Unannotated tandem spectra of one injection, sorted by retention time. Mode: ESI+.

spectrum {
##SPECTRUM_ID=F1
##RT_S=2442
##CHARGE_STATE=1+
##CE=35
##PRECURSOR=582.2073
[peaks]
207.190	2
223.173	6
224.245	2
282.322	2
298.016	2
355.069	9
356.187	15
370.973	49
371.951	100
425.373	3
445.542	5
477.427	2
491.429	27
518.960	2
519.820	20
536.906	2
564.548	3
565.561	11
}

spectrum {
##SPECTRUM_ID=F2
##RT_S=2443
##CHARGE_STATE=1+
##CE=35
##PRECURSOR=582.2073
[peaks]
207.111	2
223.176	5
281.210	2
296.894	2
355.125	13
356.112	1
370.924	100
371.996	14
445.076	2
491.454	1
518.198	1
518.857	11
519.813	2
535.340	1
536.272	2
537.239	1
563.380	1
565.277	2
}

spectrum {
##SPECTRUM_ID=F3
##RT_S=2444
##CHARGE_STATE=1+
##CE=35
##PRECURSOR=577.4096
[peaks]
298.700	11
307.063	11
334.069	11
425.199	11
448.715	19
452.299	50
458.171	14
485.088	11
502.458	17
513.970	20
524.599	29
531.423	100
532.136	54
533.496	24
549.313	13
550.365	13
558.562	19
559.569	23
}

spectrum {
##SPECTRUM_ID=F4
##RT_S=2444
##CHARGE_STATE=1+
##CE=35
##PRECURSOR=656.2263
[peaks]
191.003	3
207.129	13
223.089	23
266.949	8
281.218	3
284.888	1
297.027	8
355.107	51
371.052	100
388.784	3
429.046	10
444.966	40
592.339	12
592.991	7
610.195	1
614.741	2
637.573	6
638.411	3
}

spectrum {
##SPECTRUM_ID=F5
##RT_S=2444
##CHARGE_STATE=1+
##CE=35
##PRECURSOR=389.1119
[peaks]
133.110	3
149.156	8
167.095	5
207.005	1
223.180	4
281.211	4
297.030	100
307.187	1
324.992	5
326.316	6
343.071	6
343.955	3
371.218	20
}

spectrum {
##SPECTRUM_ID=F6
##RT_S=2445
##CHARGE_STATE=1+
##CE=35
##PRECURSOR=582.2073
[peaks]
221.032	2
235.218	2
249.296	1
287.295	2
297.080	1
355.217	10
356.068	13
364.336	2
370.979	49
372.020	100
425.365	3
445.286	2
446.084	2
491.374	16
503.795	2
519.800	19
541.408	2
565.407	8
}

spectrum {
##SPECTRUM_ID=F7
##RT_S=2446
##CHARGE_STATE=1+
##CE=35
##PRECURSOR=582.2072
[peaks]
207.094	2
223.141	4
281.092	2
297.076	1
355.036	13
356.097	3
370.964	100
372.053	15
445.032	2
491.383	3
518.056	2
518.896	13
519.885	2
535.101	1
535.815	1
536.568	2
564.145	1
565.423	2
}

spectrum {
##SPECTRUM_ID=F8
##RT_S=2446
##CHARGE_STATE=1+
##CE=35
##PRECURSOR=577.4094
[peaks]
245.184	6
355.422	6
383.028	6
451.055	14
452.505	55
460.349	8
465.410	14
479.568	7
485.549	12
496.146	7
503.434	29
513.813	8
530.198	13
531.743	100
546.087	9
549.231	16
559.389	49
560.822	13
}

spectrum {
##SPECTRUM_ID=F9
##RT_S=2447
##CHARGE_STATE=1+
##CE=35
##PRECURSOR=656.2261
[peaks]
191.002	3
207.149	12
208.851	1
223.148	18
267.083	14
281.192	6
285.028	4
297.136	3
355.021	54
370.899	100
429.135	6
444.964	35
576.934	3
582.678	1
591.966	4
592.872	13
637.412	3
638.500	5
}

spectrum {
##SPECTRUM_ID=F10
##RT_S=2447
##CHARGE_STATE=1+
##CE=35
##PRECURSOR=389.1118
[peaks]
133.075	2
149.079	9
167.006	8
223.033	5
268.266	1
279.304	1
281.178	1
283.172	1
297.004	100
306.908	2
325.217	4
326.094	2
343.118	6
344.045	3
370.879	15
}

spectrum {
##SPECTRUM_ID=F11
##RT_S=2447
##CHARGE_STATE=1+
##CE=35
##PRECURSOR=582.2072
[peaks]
207.134	4
221.262	5
223.116	4
224.275	3
268.185	4
281.241	3
297.035	2
355.360	16
356.100	14
370.887	56
372.059	100
373.198	2
425.343	4
491.483	32
519.706	16
536.888	3
547.532	3
565.368	11
}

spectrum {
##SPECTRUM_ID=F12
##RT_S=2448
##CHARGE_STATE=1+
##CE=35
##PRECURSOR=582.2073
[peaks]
207.197	3
223.088	4
281.140	2
296.877	2
355.098	13
356.152	3
370.942	100
371.951	15
445.072	2
491.408	2
502.971	1
518.049	1
518.854	11
519.785	4
535.884	1
536.573	1
565.503	1
}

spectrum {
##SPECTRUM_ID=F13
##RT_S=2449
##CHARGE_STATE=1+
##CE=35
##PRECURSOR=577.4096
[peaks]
194.226	6
221.235	5
292.102	8
432.397	5
452.289	30
459.909	9
485.687	7
496.108	6
513.099	10
513.944	8
519.408	8
528.561	6
530.684	14
531.955	100
558.511	5
559.234	29
560.179	6
568.194	5
}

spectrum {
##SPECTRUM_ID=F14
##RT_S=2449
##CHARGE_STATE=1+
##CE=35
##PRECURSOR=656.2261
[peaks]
190.857	2
207.116	17
223.138	26
267.044	16
281.152	5
285.053	2
296.852	4
355.001	59
370.978	100
428.994	12
444.981	45
563.140	2
574.613	2
590.863	2
592.449	18
609.691	2
637.361	7
638.360	4
}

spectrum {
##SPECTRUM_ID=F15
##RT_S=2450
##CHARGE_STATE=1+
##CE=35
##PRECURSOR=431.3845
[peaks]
131.101	4
163.130	7
173.142	21
193.113	10
198.176	16
211.078	5
226.248	10
227.156	13
228.260	63
243.906	100
272.062	6
341.256	10
342.102	8
343.078	61
344.050	5
360.198	5
385.477	10
413.326	6
}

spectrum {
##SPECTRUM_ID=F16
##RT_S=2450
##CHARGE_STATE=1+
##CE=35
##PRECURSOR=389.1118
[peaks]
133.106	2
135.006	1
149.086	12
151.092	1
223.066	6
281.177	7
297.029	100
325.045	4
326.203	3
343.150	4
344.054	2
347.701	2
352.340	1
370.893	23
}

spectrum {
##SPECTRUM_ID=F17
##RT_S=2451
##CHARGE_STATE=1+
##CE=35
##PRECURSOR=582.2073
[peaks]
207.176	2
222.992	4
281.206	2
296.940	2
355.109	11
356.196	2
370.924	100
371.927	12
445.031	2
491.413	2
518.362	1
519.069	11
536.178	3
537.144	1
563.315	2
564.314	1
565.439	2
}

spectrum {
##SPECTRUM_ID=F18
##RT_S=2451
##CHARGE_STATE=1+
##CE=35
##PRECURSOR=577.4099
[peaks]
204.248	16
242.242	28
279.156	16
326.690	15
355.093	15
359.193	32
425.321	16
452.397	29
466.437	21
475.481	16
492.773	23
514.385	28
520.716	20
530.078	32
530.930	30
531.909	100
539.613	16
559.317	87
}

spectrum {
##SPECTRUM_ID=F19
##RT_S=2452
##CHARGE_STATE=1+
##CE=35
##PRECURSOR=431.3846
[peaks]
163.140	19
173.159	21
193.219	11
198.157	19
208.209	4
209.196	11
227.089	16
228.259	58
243.926	100
271.778	10
340.859	9
342.032	10
343.104	62
344.113	4
383.765	4
385.693	15
413.069	10
415.079	4
}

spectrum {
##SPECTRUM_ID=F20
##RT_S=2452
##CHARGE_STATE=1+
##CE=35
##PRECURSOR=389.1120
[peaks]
133.048	1
149.106	12
166.920	7
223.162	5
281.090	4
285.070	2
297.066	100
298.737	3
307.093	2
315.254	1
325.102	7
326.194	3
343.069	6
344.094	3
347.920	1
353.288	2
371.120	15
}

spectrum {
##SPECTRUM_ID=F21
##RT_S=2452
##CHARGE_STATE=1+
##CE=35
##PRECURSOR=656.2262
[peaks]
191.032	4
207.096	20
223.063	29
224.904	3
266.999	16
281.013	5
297.123	6
341.157	3
355.037	56
370.956	100
387.853	2
428.986	8
445.061	42
591.861	6
592.785	13
610.404	3
637.405	3
638.306	4
}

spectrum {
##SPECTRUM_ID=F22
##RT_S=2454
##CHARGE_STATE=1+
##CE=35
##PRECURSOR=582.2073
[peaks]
207.050	2
223.147	4
281.109	1
297.100	1
355.057	10
356.082	2
370.960	100
372.000	13
444.865	2
491.467	2
517.928	2
518.921	10
519.997	1
536.262	2
537.137	1
563.180	1
564.577	1
565.373	1
}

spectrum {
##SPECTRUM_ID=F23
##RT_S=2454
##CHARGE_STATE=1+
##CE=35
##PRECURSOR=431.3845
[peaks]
131.168	7
181.196	19
191.138	7
193.192	15
198.188	19
209.205	16
211.093	11
226.155	18
227.126	18
228.248	96
244.171	100
340.794	10
342.045	14
343.111	76
360.314	9
368.157	7
385.333	12
386.069	11
}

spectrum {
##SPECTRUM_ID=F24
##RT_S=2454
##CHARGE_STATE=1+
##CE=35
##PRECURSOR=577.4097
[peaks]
349.319	6
355.241	8
359.322	21
367.361	7
445.392	7
452.489	56
461.804	5
478.310	5
483.296	5
484.556	11
514.032	8
530.693	8
531.890	100
532.862	5
535.394	14
542.599	13
558.524	8
559.499	24
}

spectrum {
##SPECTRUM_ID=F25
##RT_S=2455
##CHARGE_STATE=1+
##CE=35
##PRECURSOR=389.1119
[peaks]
133.097	3
137.097	1
149.152	9
223.149	7
225.093	1
239.280	1
279.251	1
281.147	4
297.129	100
308.361	2
308.975	1
324.826	6
326.333	2
343.047	8
344.283	2
347.906	2
353.129	2
371.136	16
}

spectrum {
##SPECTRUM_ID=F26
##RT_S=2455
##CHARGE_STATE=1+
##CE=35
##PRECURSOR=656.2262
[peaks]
207.009	10
223.132	18
224.898	2
267.123	12
281.209	7
296.942	5
355.146	50
370.997	100
429.105	5
444.866	39
506.050	2
575.146	2
591.950	8
592.696	14
609.957	4
637.417	3
638.357	4
639.565	2
}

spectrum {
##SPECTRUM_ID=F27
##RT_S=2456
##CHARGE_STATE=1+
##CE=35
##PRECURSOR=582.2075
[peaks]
207.124	2
223.080	4
281.080	2
296.895	2
355.039	12
356.068	2
370.952	100
371.964	14
445.001	2
491.411	1
518.823	10
519.846	2
535.169	2
536.114	1
536.809	2
563.298	2
565.447	1
}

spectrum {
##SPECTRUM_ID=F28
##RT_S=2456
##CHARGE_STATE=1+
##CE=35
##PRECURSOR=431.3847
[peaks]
173.174	26
191.159	7
198.203	10
209.139	12
211.209	7
227.188	12
228.166	65
243.230	13
244.122	100
272.175	6
341.171	5
342.194	12
343.058	63
360.669	9
367.940	6
375.292	5
384.860	9
386.096	9
}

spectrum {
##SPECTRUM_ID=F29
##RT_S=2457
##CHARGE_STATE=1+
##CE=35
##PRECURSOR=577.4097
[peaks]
267.258	8
271.076	9
311.364	9
336.323	9
343.300	6
391.277	6
452.299	14
478.767	7
485.196	7
495.677	30
498.069	11
530.609	15
531.913	100
533.058	8
545.508	10
558.843	42
559.534	34
562.097	12
}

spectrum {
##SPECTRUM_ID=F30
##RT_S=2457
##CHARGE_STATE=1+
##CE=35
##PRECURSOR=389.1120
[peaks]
133.109	2
149.179	13
166.944	6
223.199	5
224.951	1
281.120	4
296.951	100
307.303	2
325.167	5
326.310	4
339.651	1
342.972	6
344.187	1
370.353	5
371.034	18
}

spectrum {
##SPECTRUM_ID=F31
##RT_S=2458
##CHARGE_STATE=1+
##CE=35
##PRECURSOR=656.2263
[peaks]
191.067	2
207.117	10
223.056	21
267.059	11
281.177	6
284.997	2
296.764	6
341.034	3
355.004	57
370.973	100
388.745	3
429.051	9
444.964	39
518.988	2
574.392	2
592.538	17
637.320	4
638.387	9
}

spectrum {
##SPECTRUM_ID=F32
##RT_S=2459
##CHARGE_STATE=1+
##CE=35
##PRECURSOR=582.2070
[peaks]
207.072	2
223.132	4
281.066	2
297.064	2
355.081	12
356.182	2
370.959	100
371.947	14
444.962	1
518.807	10
519.918	2
535.083	1
536.159	2
563.496	2
565.374	2
}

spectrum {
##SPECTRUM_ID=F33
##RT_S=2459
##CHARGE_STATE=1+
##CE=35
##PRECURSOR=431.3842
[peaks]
173.109	28
175.153	8
181.139	11
193.202	9
209.229	7
211.121	5
227.140	17
228.164	42
243.927	100
340.415	5
341.112	7
342.154	11
343.050	37
358.731	5
359.864	4
368.266	4
384.997	6
385.818	7
}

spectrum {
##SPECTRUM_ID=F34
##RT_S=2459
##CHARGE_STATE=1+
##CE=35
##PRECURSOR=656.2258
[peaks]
191.062	3
207.102	13
223.055	24
267.176	16
281.070	6
296.884	7
355.105	49
370.893	100
428.923	7
444.989	44
575.233	5
589.946	2
592.641	18
610.109	3
619.410	2
623.548	3
637.384	7
638.344	8
}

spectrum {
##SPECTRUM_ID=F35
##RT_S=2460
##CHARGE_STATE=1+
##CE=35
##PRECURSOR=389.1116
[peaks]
133.158	2
149.139	10
166.852	11
223.100	7
225.200	1
281.190	5
296.927	100
324.989	4
326.332	9
343.131	6
344.284	2
368.975	1
371.202	8
}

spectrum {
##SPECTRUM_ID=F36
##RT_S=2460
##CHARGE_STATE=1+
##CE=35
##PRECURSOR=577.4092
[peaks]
208.242	10
281.150	16
308.725	11
359.345	20
408.164	13
436.514	15
452.370	67
466.866	14
478.721	19
496.108	24
498.211	13
502.390	10
513.838	27
531.819	100
544.916	12
558.233	28
559.070	17
559.898	13
}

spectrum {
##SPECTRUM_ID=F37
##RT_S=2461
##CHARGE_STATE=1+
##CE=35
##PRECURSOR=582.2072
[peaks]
207.181	2
223.147	3
281.149	1
297.038	2
355.052	12
356.149	3
370.947	100
371.967	14
444.839	3
491.298	1
518.201	2
518.895	11
535.203	2
536.291	2
537.405	1
562.835	1
563.663	1
565.479	1
}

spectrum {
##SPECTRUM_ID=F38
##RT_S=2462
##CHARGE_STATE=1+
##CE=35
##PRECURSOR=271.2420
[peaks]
81.018	6
91.124	2
95.032	21
105.064	12
107.137	12
109.089	36
119.097	17
123.125	13
133.172	15
145.182	6
159.146	9
187.240	25
189.233	21
201.161	60
215.194	100
229.212	37
243.286	17
253.303	3
}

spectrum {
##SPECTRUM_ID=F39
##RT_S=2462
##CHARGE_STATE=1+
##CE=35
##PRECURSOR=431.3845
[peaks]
163.136	10
173.178	32
175.208	15
181.210	12
193.227	9
198.189	10
211.212	6
226.275	14
227.247	23
228.182	75
243.084	9
243.962	100
341.243	6
342.089	7
343.123	51
368.153	5
385.191	6
413.146	8
}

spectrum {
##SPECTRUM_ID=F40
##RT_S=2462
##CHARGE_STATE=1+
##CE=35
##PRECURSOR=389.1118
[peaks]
133.093	2
137.133	2
149.082	10
166.928	8
223.102	6
281.168	3
297.009	100
307.094	3
308.272	2
324.934	6
326.036	4
326.702	4
343.125	7
344.111	3
347.786	2
353.281	3
370.428	3
371.234	16
}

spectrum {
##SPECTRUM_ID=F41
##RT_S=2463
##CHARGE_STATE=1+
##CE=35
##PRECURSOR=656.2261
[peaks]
207.056	12
209.095	3
223.157	22
225.144	3
267.069	9
281.225	6
284.839	4
297.032	5
355.146	48
370.971	100
429.153	8
444.840	46
575.253	2
592.596	16
609.346	2
610.090	3
637.343	4
638.398	4
}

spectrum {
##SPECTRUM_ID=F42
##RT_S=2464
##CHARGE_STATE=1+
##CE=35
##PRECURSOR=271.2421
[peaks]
107.082	17
109.114	65
119.081	20
121.156	32
133.171	17
135.160	26
147.158	27
149.138	30
161.199	49
163.208	27
175.200	86
177.130	19
187.165	31
189.207	25
201.220	74
215.167	100
229.251	33
243.143	21
}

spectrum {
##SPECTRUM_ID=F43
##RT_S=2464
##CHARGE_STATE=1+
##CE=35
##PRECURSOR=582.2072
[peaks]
207.128	2
223.072	5
267.180	1
281.121	2
297.025	2
355.128	16
371.011	100
444.916	2
518.724	10
536.159	1
563.458	1
}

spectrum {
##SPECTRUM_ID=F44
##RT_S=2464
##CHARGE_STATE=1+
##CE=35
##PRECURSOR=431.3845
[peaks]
147.046	4
173.129	26
175.208	15
191.201	8
193.224	8
208.160	6
209.243	11
226.145	12
227.157	14
228.268	57
243.916	100
271.926	6
341.088	7
342.095	6
343.006	39
368.108	4
385.292	9
413.447	5
}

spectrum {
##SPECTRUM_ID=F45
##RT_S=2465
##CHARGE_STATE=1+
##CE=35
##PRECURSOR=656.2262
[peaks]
207.090	14
223.136	27
225.200	4
267.104	9
281.209	10
297.051	5
340.938	4
355.046	67
370.977	100
388.675	3
412.460	3
428.980	10
445.024	47
574.734	3
591.571	5
592.553	22
637.569	4
638.474	5
}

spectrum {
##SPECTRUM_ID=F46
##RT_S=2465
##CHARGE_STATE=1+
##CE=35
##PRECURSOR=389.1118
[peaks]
133.104	2
135.094	2
149.120	15
166.840	6
223.221	4
281.035	2
284.202	1
287.914	1
296.936	100
307.302	2
324.923	6
326.104	3
343.192	8
344.120	3
352.937	2
356.038	1
370.398	9
371.066	22
}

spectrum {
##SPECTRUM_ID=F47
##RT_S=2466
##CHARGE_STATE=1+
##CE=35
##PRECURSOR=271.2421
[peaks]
105.113	11
107.128	13
109.093	63
119.073	22
123.133	16
135.141	18
149.147	24
161.119	52
163.197	26
175.146	86
187.194	26
189.171	22
201.210	63
215.180	100
216.257	14
229.202	37
230.238	11
243.244	17
}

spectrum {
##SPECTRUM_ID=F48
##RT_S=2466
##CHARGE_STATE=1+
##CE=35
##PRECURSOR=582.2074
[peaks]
207.190	2
223.041	5
281.054	3
297.060	1
355.134	16
371.079	100
444.900	2
518.786	12
536.205	1
563.578	1
}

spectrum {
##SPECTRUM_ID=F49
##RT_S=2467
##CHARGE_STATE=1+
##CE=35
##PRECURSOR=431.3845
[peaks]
149.072	7
163.153	17
173.170	29
175.181	22
181.184	17
191.165	7
193.226	14
209.187	12
211.146	7
226.220	14
227.195	24
228.216	81
244.101	100
272.154	7
341.967	6
343.067	60
360.734	8
384.996	6
}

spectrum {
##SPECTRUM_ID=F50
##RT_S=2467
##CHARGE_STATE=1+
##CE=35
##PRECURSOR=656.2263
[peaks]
191.069	6
206.998	12
223.137	32
267.033	11
281.196	8
296.948	3
355.077	72
370.998	100
429.133	12
444.432	8
445.066	37
591.596	3
592.574	14
593.305	3
610.099	3
611.216	3
637.380	9
638.359	5
}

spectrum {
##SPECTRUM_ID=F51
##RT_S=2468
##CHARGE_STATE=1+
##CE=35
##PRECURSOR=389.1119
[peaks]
133.038	2
134.949	1
149.042	9
166.845	8
223.139	5
281.124	2
296.968	100
324.891	4
326.264	3
343.001	6
344.122	2
353.309	1
370.867	16
}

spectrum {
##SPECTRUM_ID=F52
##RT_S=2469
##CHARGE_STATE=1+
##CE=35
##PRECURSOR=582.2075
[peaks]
207.113	2
223.171	4
281.171	3
296.957	2
314.345	1
355.108	14
356.171	2
370.967	100
372.024	13
444.926	2
518.755	11
519.891	2
536.888	1
565.374	1
}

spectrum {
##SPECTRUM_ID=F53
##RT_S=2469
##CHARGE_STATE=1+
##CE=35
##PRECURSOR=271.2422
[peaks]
95.049	25
107.140	15
109.057	46
119.122	22
121.137	21
133.157	20
145.184	6
161.159	51
163.155	23
173.109	13
175.167	95
177.217	20
187.170	30
201.179	64
215.192	100
229.186	36
243.248	16
253.168	7
}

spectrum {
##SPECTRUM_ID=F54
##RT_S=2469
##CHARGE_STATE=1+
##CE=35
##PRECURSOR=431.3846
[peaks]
131.065	5
147.184	5
163.150	15
173.194	30
181.127	9
191.168	7
226.181	15
227.103	15
228.230	72
243.233	8
244.010	100
271.963	7
340.964	12
342.031	6
343.141	46
350.202	3
386.374	3
413.156	5
}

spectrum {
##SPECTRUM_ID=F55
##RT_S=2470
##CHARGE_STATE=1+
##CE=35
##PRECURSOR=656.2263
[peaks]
191.123	2
207.097	10
223.183	20
267.116	11
281.097	5
297.059	10
341.010	2
355.119	47
370.908	100
429.059	6
444.856	35
575.167	2
575.950	2
592.088	6
592.722	8
609.877	4
637.322	3
638.448	4
}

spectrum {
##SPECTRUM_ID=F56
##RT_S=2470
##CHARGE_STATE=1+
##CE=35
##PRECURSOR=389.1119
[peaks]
133.138	3
149.137	12
151.064	1
166.967	6
223.058	5
281.182	5
296.956	100
307.015	2
325.018	8
326.038	4
342.977	5
343.981	3
347.956	1
353.175	2
370.404	6
371.160	17
}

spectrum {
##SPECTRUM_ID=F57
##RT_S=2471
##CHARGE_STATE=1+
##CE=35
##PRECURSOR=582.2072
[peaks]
207.106	2
223.033	4
281.089	2
355.091	10
356.181	2
370.954	100
371.949	13
445.012	1
518.235	2
518.920	10
519.947	1
536.321	2
562.948	1
}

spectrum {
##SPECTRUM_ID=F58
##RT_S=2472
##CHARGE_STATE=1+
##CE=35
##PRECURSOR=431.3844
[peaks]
149.158	6
163.148	19
173.214	34
191.147	8
193.163	10
198.251	10
211.255	8
226.142	9
227.062	16
228.199	61
242.880	6
243.945	100
272.306	4
341.114	5
342.082	8
343.076	33
385.271	5
386.164	4
}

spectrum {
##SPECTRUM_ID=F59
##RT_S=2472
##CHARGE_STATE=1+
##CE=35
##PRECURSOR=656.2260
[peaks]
191.049	2
207.178	8
208.977	2
223.154	19
224.976	2
267.070	13
281.102	8
296.897	8
341.047	2
355.137	52
370.931	100
429.187	8
444.851	42
592.633	18
610.361	4
612.450	2
637.493	2
638.446	3
}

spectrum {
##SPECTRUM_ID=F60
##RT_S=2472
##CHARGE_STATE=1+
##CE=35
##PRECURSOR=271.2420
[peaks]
80.980	5
95.081	18
105.125	9
107.141	11
109.107	38
119.019	18
135.133	19
145.102	5
161.189	48
175.193	70
187.190	25
189.231	22
191.114	5
201.253	53
215.173	100
229.208	26
243.147	20
253.172	21
}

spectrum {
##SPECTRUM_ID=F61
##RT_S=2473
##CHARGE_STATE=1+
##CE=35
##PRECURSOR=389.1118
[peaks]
132.970	5
135.116	2
149.165	14
167.067	4
223.106	8
271.086	1
281.103	4
285.058	1
297.022	100
307.235	1
324.369	2
325.159	4
326.211	1
343.038	5
343.952	2
347.789	2
353.248	2
370.821	16
}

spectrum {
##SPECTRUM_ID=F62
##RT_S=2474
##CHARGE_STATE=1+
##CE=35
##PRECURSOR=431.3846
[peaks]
163.127	12
173.182	20
175.178	9
193.188	8
208.144	3
209.249	10
227.241	12
228.195	46
243.989	100
271.963	4
341.029	13
342.049	24
343.060	23
343.980	6
367.063	5
385.298	17
386.232	5
387.090	5
}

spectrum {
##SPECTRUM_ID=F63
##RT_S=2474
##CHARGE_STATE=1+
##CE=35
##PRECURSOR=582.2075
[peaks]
207.125	1
223.143	3
281.106	2
297.082	1
355.125	15
370.921	100
444.913	2
518.757	12
536.162	3
}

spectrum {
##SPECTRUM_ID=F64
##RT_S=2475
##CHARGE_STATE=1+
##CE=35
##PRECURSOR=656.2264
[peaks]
191.070	3
207.052	11
223.084	22
267.041	10
281.081	3
285.070	5
296.958	6
355.080	59
370.993	100
428.990	11
444.951	54
562.436	2
575.343	4
592.173	11
592.856	9
609.941	4
637.471	3
638.303	5
}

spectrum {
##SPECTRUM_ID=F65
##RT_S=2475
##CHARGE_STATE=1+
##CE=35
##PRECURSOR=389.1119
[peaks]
133.145	2
137.096	1
149.061	15
164.951	1
166.904	5
223.094	4
255.245	2
281.173	3
297.021	100
325.256	3
343.323	7
344.232	1
352.394	1
353.420	1
371.268	8
}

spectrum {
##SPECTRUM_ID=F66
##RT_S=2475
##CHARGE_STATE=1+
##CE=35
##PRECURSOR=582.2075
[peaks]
207.195	3
221.236	2
223.227	3
224.155	1
297.102	2
298.031	2
355.092	8
356.168	16
370.941	53
371.975	100
377.345	4
389.143	1
445.986	4
491.309	7
519.761	26
536.877	3
538.060	3
565.399	6
}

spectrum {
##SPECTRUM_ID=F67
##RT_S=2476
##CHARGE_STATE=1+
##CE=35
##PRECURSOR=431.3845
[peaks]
191.179	5
193.232	8
198.189	11
208.176	4
209.195	9
211.239	7
227.143	9
228.148	47
243.941	100
341.148	9
342.037	24
343.078	21
344.031	4
359.723	4
367.203	4
385.134	12
385.946	8
387.195	5
}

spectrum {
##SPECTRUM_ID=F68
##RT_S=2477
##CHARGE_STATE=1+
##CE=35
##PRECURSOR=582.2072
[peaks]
207.133	3
222.969	4
281.222	2
296.825	1
355.160	15
371.054	100
445.041	1
518.374	2
519.010	10
563.397	2
}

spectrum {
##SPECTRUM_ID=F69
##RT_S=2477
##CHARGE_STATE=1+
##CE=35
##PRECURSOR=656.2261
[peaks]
191.040	3
207.091	14
208.971	3
223.089	27
267.147	11
281.245	4
296.970	8
341.149	4
355.043	56
371.105	100
429.042	11
444.983	55
576.184	2
592.709	18
597.618	2
609.037	4
637.524	6
638.454	2
}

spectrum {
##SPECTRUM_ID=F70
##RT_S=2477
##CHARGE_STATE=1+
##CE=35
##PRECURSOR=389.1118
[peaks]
132.933	1
135.045	2
137.081	1
149.137	8
151.116	1
177.891	1
223.129	5
281.186	3
296.997	100
307.067	2
308.141	1
325.143	5
326.030	3
330.242	1
342.685	5
343.760	3
347.971	1
370.914	19
}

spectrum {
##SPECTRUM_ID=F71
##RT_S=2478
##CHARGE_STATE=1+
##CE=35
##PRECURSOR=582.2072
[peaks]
207.027	5
221.264	2
223.043	4
224.062	2
282.190	1
355.176	10
356.199	10
370.909	47
371.970	100
445.835	4
491.371	5
504.058	4
519.399	10
520.066	14
536.773	1
537.518	1
564.596	2
565.409	4
}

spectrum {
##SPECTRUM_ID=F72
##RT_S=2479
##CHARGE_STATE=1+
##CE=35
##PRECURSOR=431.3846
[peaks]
131.110	5
175.172	12
191.236	6
208.018	5
211.188	5
226.269	10
227.060	13
228.200	64
243.965	100
271.910	5
341.238	10
342.119	28
343.041	26
344.164	6
366.939	5
385.255	17
386.173	5
387.115	6
}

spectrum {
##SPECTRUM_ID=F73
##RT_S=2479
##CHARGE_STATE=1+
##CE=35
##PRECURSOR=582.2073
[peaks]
207.163	2
223.137	4
281.072	2
355.200	15
370.932	100
444.909	2
502.875	1
518.301	2
518.989	10
536.094	2
}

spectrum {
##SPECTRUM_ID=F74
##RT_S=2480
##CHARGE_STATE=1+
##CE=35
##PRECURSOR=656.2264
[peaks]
207.101	13
223.049	20
267.125	6
281.133	4
285.154	2
296.875	5
355.009	45
370.963	100
428.950	7
444.401	2
445.005	50
592.089	7
592.764	8
593.528	2
610.393	2
624.131	2
637.333	9
638.376	5
}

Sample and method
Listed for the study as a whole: Physcomitrium patens, blank sample
MS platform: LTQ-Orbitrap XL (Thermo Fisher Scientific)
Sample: strain: Gransden; tissue: gametophore; organism: Physcomitrium patens; treatment: 34S treatment
Data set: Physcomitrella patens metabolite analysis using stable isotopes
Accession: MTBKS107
